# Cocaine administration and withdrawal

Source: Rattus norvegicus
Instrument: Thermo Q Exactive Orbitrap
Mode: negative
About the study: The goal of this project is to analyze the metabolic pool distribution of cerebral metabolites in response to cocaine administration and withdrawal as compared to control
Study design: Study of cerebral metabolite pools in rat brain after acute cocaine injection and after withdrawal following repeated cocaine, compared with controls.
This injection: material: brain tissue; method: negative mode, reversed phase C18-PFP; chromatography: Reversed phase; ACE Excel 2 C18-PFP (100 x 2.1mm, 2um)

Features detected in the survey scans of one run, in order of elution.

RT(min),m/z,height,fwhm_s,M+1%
1.55,550.9,1.3e4,2,-
1.55,719.2,6.7e3,3,40
1.55,307.1,5.4e3,2,-
1.55,824.6,5.4e3,4,-
1.56,420.2,1.6e4,2,27
1.56,229.1,1.4e4,2,-
1.56,986.8,1.0e4,2,21
1.56,591.2,3.4e4,3,38
1.56,567.1,1.8e4,2,-
1.56,393.1,1.1e4,2,-
1.56,809.9,9.8e3,2,-
1.56,713.1,7.7e3,2,54
1.56,264.1,5.4e3,2,-
1.57,369.2,3.2e4,2,22
1.57,372.2,2.7e4,2,20
1.57,753.2,2.2e4,2,33
1.57,378.3,1.7e4,2,-
1.57,760.4,1.2e4,3,-
1.57,478.2,5.7e3,3,-
1.57,759.1,5.5e3,3,-
1.58,946.0,2.1e4,1,42
1.58,663.0,1.5e4,4,-
1.58,971.5,7.5e3,2,-
1.58,652.1,7.2e3,2,50
1.58,945.1,6.2e3,3,-
1.58,126.1,5.9e3,2,-
1.58,343.2,5.6e3,3,-
1.58,141.2,5.5e3,2,-
1.58,243.2,5.3e3,2,-
1.59,170.1,3.6e4,2,-
1.59,284.1,3.5e4,3,15
1.59,259.2,1.5e4,2,17
1.59,896.1,1.3e4,1,-
1.59,288.1,7.7e3,3,31
1.59,150.0,7.1e3,2,-
1.59,825.1,7.0e3,2,44
1.59,870.1,6.4e3,2,-
1.59,611.0,5.9e3,2,-
1.59,694.9,3.1e4,2,40
1.59,977.7,3.1e4,2,49
1.59,316.1,1.3e4,2,-
1.59,330.1,1.3e4,3,31
1.59,650.1,8.3e3,2,-
1.59,295.1,7.9e3,3,-
1.59,453.3,7.1e3,4,-
1.59,587.1,6.9e3,2,-
1.60,729.0,1.6e4,2,-
1.60,134.1,8.5e3,3,-
1.60,240.0,7.6e3,2,-
1.60,481.0,6.6e3,2,34
1.60,949.0,6.0e3,3,-
1.60,315.2,6.0e3,2,-
1.61,383.2,2.6e4,2,21
1.61,256.2,7.2e3,3,-
1.61,897.1,5.4e3,3,-
1.62,393.0,1.8e4,2,18
1.62,419.2,1.3e4,2,-
1.62,435.1,1.1e4,3,-
1.62,231.1,7.6e3,2,-
1.62,341.2,6.2e3,2,-
1.62,444.3,5.4e3,3,-
1.62,436.3,1.4e4,3,-
1.62,245.1,1.2e4,2,18
1.62,590.0,9.7e3,2,-
1.62,445.2,8.7e3,2,30
1.62,162.1,7.7e3,2,-
1.62,454.2,7.7e3,2,-
1.62,325.2,7.7e3,2,-
1.62,618.3,6.2e3,2,-
1.62,876.4,5.6e3,4,-
1.63,542.2,2.0e4,2,29
1.63,452.1,6.8e3,15,-
1.63,429.2,5.8e3,2,-
1.64,344.0,3.1e4,2,17
1.64,485.0,1.7e4,1,32
1.64,619.1,1.7e4,2,33
1.64,316.1,1.7e4,2,-
1.64,677.2,9.0e3,3,62
1.64,581.2,7.1e3,2,47
1.64,317.1,6.9e3,2,-
1.64,345.1,5.3e3,3,-
1.65,164.0,2.3e4,2,-
1.65,192.1,1.7e4,2,24
1.65,650.2,1.0e4,2,49
1.66,488.2,1.3e4,4,38
1.66,544.0,1.1e4,1,-
1.66,175.0,1.0e4,4,-
1.66,764.2,7.8e3,2,33
1.66,434.1,7.0e3,8,-
1.66,464.2,6.9e3,2,32
1.66,407.2,6.8e3,2,-
1.66,418.2,6.8e3,2,-
1.66,242.1,6.0e3,2,-
1.66,269.1,1.2e4,2,-
1.66,137.0,1.0e4,4,-
1.66,955.3,8.4e3,2,-
1.66,174.1,6.6e3,3,-
1.66,777.0,6.4e3,5,39
1.66,745.2,5.6e3,2,30
1.67,160.0,3.3e4,2,-
1.67,475.2,2.0e4,2,25
1.67,266.2,1.3e4,2,-
1.67,227.1,9.2e3,2,-
1.68,400.1,3.5e4,2,-
1.68,761.3,2.3e4,3,25
1.68,259.1,2.0e4,2,16
1.68,635.2,1.1e4,2,35
1.68,395.1,1.1e4,2,-
1.68,207.1,6.3e3,2,-
1.69,229.2,9.2e3,3,-
1.69,454.2,7.1e3,4,-
1.69,263.2,6.5e3,3,-
1.70,314.1,1.5e4,4,-
1.70,467.1,1.0e4,2,-
1.70,328.2,6.5e3,2,-
1.70,331.2,6.0e3,2,-
1.70,257.2,1.9e4,2,-
1.70,256.3,1.3e4,4,-
1.70,194.1,1.2e4,2,-
1.70,274.1,1.1e4,3,-
1.70,125.1,8.0e3,2,-
1.71,258.1,2.2e4,2,-
1.71,499.2,1.7e4,2,-
1.71,447.3,1.0e4,2,42
1.71,281.1,7.2e3,3,-
1.72,400.2,2.5e4,2,35
1.72,251.2,7.1e3,2,-
1.72,336.1,6.5e3,4,25
1.72,508.1,6.1e3,2,-
1.72,876.2,5.4e3,4,-
1.73,288.1,1.6e4,2,29
1.73,650.3,6.4e3,2,-
1.73,549.3,6.1e3,3,57
1.74,383.2,2.6e4,2,34
1.74,362.2,1.2e4,2,29
1.74,469.2,1.1e4,2,25
1.74,419.2,5.8e3,3,-
1.74,678.1,5.4e3,2,-
1.74,683.9,2.0e4,1,38
1.74,513.8,8.7e3,2,-
1.74,719.3,7.9e3,2,-
1.74,547.2,7.4e3,2,-
1.74,651.2,6.5e3,2,-
1.74,720.4,6.3e3,2,-
1.75,535.0,2.4e4,1,35
1.75,365.1,8.5e3,2,-
1.75,557.1,8.2e3,3,40
1.75,683.2,6.8e3,3,-
1.75,398.2,6.3e3,4,-
1.75,692.1,5.5e3,4,-
1.76,313.1,3.3e4,2,-
1.76,693.9,1.2e4,1,37
1.76,560.1,9.7e3,2,52
1.76,499.3,9.7e3,3,-
1.76,257.2,9.1e3,2,-
1.76,531.2,6.7e3,3,-
1.76,620.3,6.4e3,2,-
1.76,541.9,5.6e3,3,-
1.76,590.2,5.5e3,2,-
1.77,467.0,1.9e4,2,21
1.77,761.3,1.1e4,3,52
1.77,738.2,1.1e4,2,-
1.77,352.1,8.9e3,3,13
1.77,724.1,5.8e3,3,-
1.77,200.2,5.3e3,2,-
1.78,190.1,3.6e4,2,10
1.78,738.9,3.6e4,2,31
1.78,202.1,3.6e4,2,14
1.78,684.3,1.7e4,2,50
1.78,130.1,1.6e4,2,-
1.78,593.2,1.6e4,2,44
1.78,458.2,1.5e4,2,-
1.78,977.0,9.5e3,2,-
1.78,522.2,9.4e3,4,-
1.78,900.1,8.1e3,3,-
1.78,828.0,7.0e3,2,38
1.78,551.2,5.9e3,4,-
1.78,592.3,5.8e3,2,-
1.78,777.1,5.7e3,3,-
1.78,516.2,5.3e3,2,53
1.79,607.3,2.6e4,2,29
1.79,609.3,1.2e4,2,38
1.79,390.1,1.2e4,3,29
1.79,522.1,8.0e3,4,-
1.79,902.1,7.3e3,2,-
1.79,686.3,6.0e3,3,44
1.79,378.2,5.5e3,2,-
1.80,213.2,5.9e3,4,-
1.80,971.2,5.6e3,3,-
1.81,428.2,9.7e3,2,-
1.81,526.0,6.3e3,4,-
1.82,153.1,9.4e3,2,-
1.82,187.2,8.2e3,2,-
1.82,489.0,6.5e3,2,-
1.82,419.2,5.9e3,2,-
1.82,637.1,5.3e3,3,-
1.83,443.1,1.5e4,2,46
1.83,240.0,1.1e4,2,-
1.83,593.1,1.0e4,3,-
1.83,374.1,7.1e3,4,30
